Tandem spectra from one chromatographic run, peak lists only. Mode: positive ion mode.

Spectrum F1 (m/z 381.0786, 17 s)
strong (>30%): 381.079
medium (5-30%): 116.071 123.019 201.004 203.056 221.057 289.002 295.046 355.038
weak (<5%): 185.045 188.029 204.058 256.031 276.983 289.067 290.069 295.007 361.005

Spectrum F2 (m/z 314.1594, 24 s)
strong (>30%): 121.063 314.163
medium (5-30%): 122.069 144.094 145.099 152.107 165.065 174.880 255.059
weak (<5%): 228.990

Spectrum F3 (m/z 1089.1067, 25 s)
strong (>30%): 150.090 168.098
medium (5-30%): 135.067 169.081 227.928 306.032 553.640
weak (<5%): 136.071 166.082 169.102 546.759 626.875 679.840 825.826 862.871 878.915 1029.947

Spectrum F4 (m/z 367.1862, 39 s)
strong (>30%): 367.185
medium (5-30%): 160.074 322.128
weak (<5%): 132.082 149.061 161.085 161.148 170.958 192.966 205.133 216.976 252.867 256.978 268.097 291.963 296.906 304.954 309.914 320.098 320.221 322.079 323.135 323.389 325.995 337.100 343.953 356.405 359.410 365.133 365.448

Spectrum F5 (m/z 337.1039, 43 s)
strong (>30%): 121.029 140.984 143.104 149.058 165.053 167.027 196.850 227.117 228.976 229.971 239.977 252.895 253.081 266.995 277.133 285.008 287.931 290.913 293.911 297.914 307.939 308.903 314.919 322.136 323.123 323.397 335.184

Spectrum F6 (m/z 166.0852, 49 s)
strong (>30%): 120.079
medium (5-30%): 131.999 147.023 166.085
weak (<5%): 119.969 120.944 121.077 149.054

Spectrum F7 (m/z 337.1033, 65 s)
strong (>30%): 337.100
medium (5-30%): 87.043 127.035 151.069 167.096 178.128 187.022 187.989 194.968 214.915 219.016 222.827 242.977 243.043 245.962 250.938 251.000 252.968 265.324 287.049 304.145 305.926 309.026 312.128 317.915 317.979 325.140 332.939
weak (<5%): 221.145

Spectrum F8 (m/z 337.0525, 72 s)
strong (>30%): 337.053
medium (5-30%): 139.079 149.059 160.988 163.050 186.008 198.952 202.037 215.019 239.050 240.935 254.998 266.888 269.898 298.891 301.067 305.183 307.688 308.898 310.978 318.993 319.020

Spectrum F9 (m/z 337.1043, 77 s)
strong (>30%): 337.102
medium (5-30%): 84.048 102.061 205.978 215.018 235.123 244.993 257.025 258.028 265.058 272.031 276.105 276.989 278.124 292.233 314.135 319.187 321.256 323.001 328.917 335.224

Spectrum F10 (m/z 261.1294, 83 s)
strong (>30%): 261.131
medium (5-30%): 86.095 150.971 206.937 212.091 220.950 221.056 228.059

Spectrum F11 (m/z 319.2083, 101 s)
strong (>30%): 171.099
medium (5-30%): 145.024 172.103 177.047 227.884 270.887 298.878

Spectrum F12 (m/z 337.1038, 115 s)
strong (>30%): 337.101
medium (5-30%): 105.068 111.080 178.050 200.893 203.033 205.072 209.151 218.878 219.850 219.928 243.916 249.022 254.043 273.842 276.898 278.068 282.900 290.962 300.950 314.935 324.042 328.181 329.066
weak (<5%): 250.933

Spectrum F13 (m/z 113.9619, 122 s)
strong (>30%): 90.947 113.962

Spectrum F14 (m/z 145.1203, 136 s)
strong (>30%): 109.099
medium (5-30%): 85.960 98.058 110.104 120.979 122.019 127.117 136.951
weak (<5%): 131.961

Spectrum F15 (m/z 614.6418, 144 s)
strong (>30%): 287.055
medium (5-30%): 159.009 178.056 186.109 250.875 288.065 303.026 326.015 331.087 342.972 361.018 362.028 363.031 383.985 391.958 403.044 427.029 433.047 449.095 450.104 487.059 521.962 527.465 530.027 538.148 545.065 577.591 579.968

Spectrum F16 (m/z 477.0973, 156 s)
strong (>30%): 303.051
medium (5-30%): 83.048 97.030 137.149 142.996 145.041 152.985 156.996 163.038 261.035 266.051 269.136 275.056 279.041 285.043 300.138 300.819 305.052 319.079 328.807 358.049 373.002 377.019 384.008 396.067 405.061 415.101 420.484 427.090 428.528 446.099 447.798 448.114 455.095 468.391 477.095

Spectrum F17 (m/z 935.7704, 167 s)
strong (>30%): 303.087 630.166 667.152
medium (5-30%): 85.026 153.020 177.053 233.006 245.038 255.010 263.054 304.088 305.090 316.066 341.036 343.995 359.044 377.049 395.066 413.127 431.122 449.142 450.148 465.138 476.115 503.088 611.201 630.669 649.149 650.145 668.149 669.171 685.150
weak (<5%): 147.065 264.062 322.057 332.080

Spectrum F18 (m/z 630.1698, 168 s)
strong (>30%): 303.087 476.114
medium (5-30%): 85.026 129.051 142.997 147.059 153.017 154.021 178.063 179.028 201.006 219.015 233.007 234.026 304.094 322.080 327.033 331.097 337.052 345.091 359.036 377.049 395.063 431.141 447.120 449.141 465.149 477.113 478.109 483.110 485.108 521.106 630.174
weak (<5%): 172.026 325.063 450.141

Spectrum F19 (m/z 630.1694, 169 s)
strong (>30%): 85.025 301.067 303.085 393.045 483.112
medium (5-30%): 153.019 154.018 158.998 177.053 189.029 257.055 286.047 302.073 304.080 317.041 325.076 326.007 331.038 331.094 331.983 341.035 343.231 355.935 359.044 413.119 449.117 456.933 476.108 477.843 478.112 485.057 485.120 513.922 607.122 612.201 630.178

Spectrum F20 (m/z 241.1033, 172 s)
strong (>30%): 241.102
medium (5-30%): 113.058 127.003 127.959 128.950 130.063 140.993 141.050 158.009 162.994 170.906 174.082 179.019 187.079 187.114 188.928 188.990 190.939 193.140 195.969 197.012 198.947 202.038 214.077 214.994 215.025 217.858 217.975 224.986 233.030 234.987 239.029 239.077

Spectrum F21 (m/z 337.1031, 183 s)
strong (>30%): 337.103
medium (5-30%): 123.080 140.977 147.041 173.997 177.018 180.008 204.929 219.014 229.146 233.934 234.943 236.947 243.038 265.978 268.909 290.997 294.874 295.001 296.066 298.922 308.039 309.002 318.900 323.006 323.224 332.987 333.377 333.909 334.860

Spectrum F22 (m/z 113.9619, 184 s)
strong (>30%): 113.962
medium (5-30%): 90.945

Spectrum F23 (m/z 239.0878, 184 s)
strong (>30%): 239.089
medium (5-30%): 98.974 105.033 133.076 140.993 151.094 157.083 168.996 175.966 179.011 181.001 186.972 188.974 189.167 202.012 207.028 208.020 208.095 213.113 223.049 224.916 227.183 233.066 235.123

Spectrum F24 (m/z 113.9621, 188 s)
strong (>30%): 113.963
medium (5-30%): 90.944 100.936 108.957

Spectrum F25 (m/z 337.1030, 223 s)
strong (>30%): 127.037 130.942 151.992 160.027 160.949 165.089 176.114 182.923 192.878 199.113 201.023 235.134 239.026 242.943 242.982 260.959 269.957 272.936 275.006 277.044 278.126 279.965 282.969 290.145 290.898 293.324 300.233 300.896 304.859 314.172 318.267 318.966 321.923 325.124

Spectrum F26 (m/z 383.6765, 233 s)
strong (>30%): 383.674
medium (5-30%): 106.024 143.089 161.065 177.052 178.047 193.021 194.983 197.094 236.010 259.060 262.052 262.085 263.851 275.121 276.894 281.967 286.994 293.912 324.111 328.126 330.034 332.089 337.064 343.079 344.120 353.187 353.902 359.239 361.685 365.272 367.081 374.670 375.167 376.160 381.232

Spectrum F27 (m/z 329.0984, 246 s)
strong (>30%): 329.102
medium (5-30%): 80.946 129.019 149.061 158.983 159.009 161.993 164.987 177.030 182.921 197.055 201.984 214.919 216.126 226.997 256.980 275.950 284.051 285.060 285.090 292.119 294.874 295.069 297.051 299.057 299.169 300.059 305.025 307.123 307.177 314.078 314.967 315.127 326.996 327.074

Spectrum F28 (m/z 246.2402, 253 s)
strong (>30%): 246.244
medium (5-30%): 175.038 191.149 195.044 208.943 231.082
weak (<5%): 102.090 119.082 134.955 158.987 168.158 174.012 178.998 187.003 188.104 190.866 194.984 203.025 203.999 205.018 221.929 223.012 223.160 224.101 233.072 237.108 242.981

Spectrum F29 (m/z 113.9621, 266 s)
strong (>30%): 90.943 113.963

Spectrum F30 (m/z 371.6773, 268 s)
strong (>30%): 371.676
medium (5-30%): 105.036 139.123 194.975 200.088 211.097 216.128 238.099 244.011 253.224 269.114 277.123 292.131 349.668 350.159 369.253
weak (<5%): 147.040 209.059 236.903 253.151 259.136 365.066

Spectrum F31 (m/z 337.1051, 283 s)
strong (>30%): 337.104
medium (5-30%): 84.042 128.057 171.073 178.971 204.021 210.041 221.079 221.996 244.147 255.980 257.156 268.986 283.018 287.844 291.075 297.119 298.042 300.951 303.932 306.995 308.921 315.883 335.191
weak (<5%): 279.122 282.075 327.150

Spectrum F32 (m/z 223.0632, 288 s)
strong (>30%): 207.031 223.063
medium (5-30%): 84.957 99.111 111.079 131.972 149.064 155.970 162.976 163.940 169.941 175.944 178.115 178.948 182.954 190.996 193.007 196.967 209.012 209.115 210.008 218.980
weak (<5%): 181.957

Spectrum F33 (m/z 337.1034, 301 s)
strong (>30%): 337.102
medium (5-30%): 95.085 98.976 165.097 185.026 201.128 206.054 217.048 236.953 238.748 239.101 253.034 255.095 256.887 273.899 282.827 284.035 291.038 296.935 315.883 318.385 324.158 327.950
weak (<5%): 227.004 227.050 239.130 254.107 288.927 291.147 312.018 313.054

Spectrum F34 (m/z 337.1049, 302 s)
strong (>30%): 337.102
medium (5-30%): 125.958 212.053 212.943 233.007 233.034 234.939 236.868 243.039 258.913 270.923 277.031 286.949 291.862 293.060 294.963 297.052 301.877 304.921 304.982 321.371 323.034 333.999
weak (<5%): 279.017

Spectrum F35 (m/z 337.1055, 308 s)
strong (>30%): 337.103
medium (5-30%): 143.075 149.031 149.060 170.043 201.051 212.946 216.962 222.929 228.071 241.047 253.074 262.041 274.108 283.968 290.002 295.892 304.929 330.923 331.229 335.129

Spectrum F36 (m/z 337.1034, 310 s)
strong (>30%): 337.104
medium (5-30%): 101.947 116.997 132.988 158.994 159.017 163.008 171.034 189.950 192.947 207.136 217.120 234.900 237.868 244.089 257.068 258.880 263.935 277.007 278.037 279.047 295.820 297.941 309.893 310.884 312.062 316.847 317.119 317.290 318.017 318.888 320.133 321.950 323.234 332.031 334.398

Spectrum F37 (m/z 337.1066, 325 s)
strong (>30%): 337.106
medium (5-30%): 95.046 109.099 128.113 133.093 135.072 165.055 193.026 194.874 198.960 224.077 238.970 266.984 269.019 273.190 279.068 286.983 290.041 292.033 292.957 293.878 299.109 309.179 313.202 316.006 323.236 331.184 331.220
weak (<5%): 278.929 286.859 288.804

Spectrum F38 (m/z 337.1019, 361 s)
strong (>30%): 337.099
medium (5-30%): 84.083 89.056 93.066 95.050 130.887 166.019 166.996 177.057 192.988 199.022 219.863 227.123 232.961 255.883 259.202 263.024 264.092 267.067 269.926 272.924 275.149 275.197 278.970 279.083 280.041 281.989 286.037 291.050 296.102 297.910 322.949 323.139 335.211 335.258

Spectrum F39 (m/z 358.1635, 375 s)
strong (>30%): 358.165
medium (5-30%): 119.082 134.993 141.090 147.032 156.037 158.977 161.003 173.034 179.103 190.908 191.024 209.044 222.959 227.091 234.874 250.942 261.226 263.198 273.104 277.136 281.000 281.106 287.691 298.080 300.889 312.057 313.963 315.698 317.183 325.972 326.066 327.301 331.217 335.234 354.924

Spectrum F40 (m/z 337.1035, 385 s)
strong (>30%): 337.102
medium (5-30%): 86.976 90.976 95.085 105.034 116.001 147.041 149.001 149.069 156.035 173.126 205.015 228.909 228.959 241.872 251.908 253.031 254.877 263.079 264.962 266.099 292.905 297.933 308.085 310.979 333.892 335.214
weak (<5%): 221.117 242.945 295.193 303.134

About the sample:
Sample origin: Citrus sinensis
Instrument: maXis 4G
This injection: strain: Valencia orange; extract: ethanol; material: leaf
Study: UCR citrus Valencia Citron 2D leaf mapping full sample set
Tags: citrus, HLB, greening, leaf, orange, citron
